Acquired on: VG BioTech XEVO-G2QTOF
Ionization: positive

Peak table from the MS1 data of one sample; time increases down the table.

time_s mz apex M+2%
722 640.530 2.7e2 -
722 795.528 2.1e2 -
722 617.451 3.4e2 -
722 111.020 2.1e2 -
722 515.851 2.0e2 -
722 548.832 1.8e2 -
722 772.629 1.6e2 -
722 242.287 1.5e2 -
722 728.612 1.5e2 -
722 352.198 1.3e2 -
722 415.194 1.3e2 -
722 425.157 1.3e2 -
722 273.114 1.3e2 -
722 840.568 1.2e2 -
723 529.387 3.9e2 -
723 750.512 3.5e2 -
723 429.248 2.1e2 -
723 143.125 1.5e2 -
723 182.187 1.5e2 -
723 662.442 1.2e2 -
723 365.166 4.0e2 -
723 883.601 2.7e2 -
723 640.541 2.3e2 -
723 574.425 2.1e2 -
723 1013.674 2.0e2 -
723 353.214 2.0e2 -
723 839.589 1.9e2 -
723 355.410 1.9e2 -
723 728.571 1.8e2 -
723 326.382 1.8e2 -
723 527.322 1.8e2 -
723 485.295 1.3e2 -
723 619.454 1.2e2 -
724 662.469 2.7e2 -
724 728.587 1.9e2 -
724 633.430 1.3e2 -
724 129.068 1.3e2 -
724 525.231 3.2e2 -
724 552.475 1.8e2 -
724 508.456 1.3e2 -
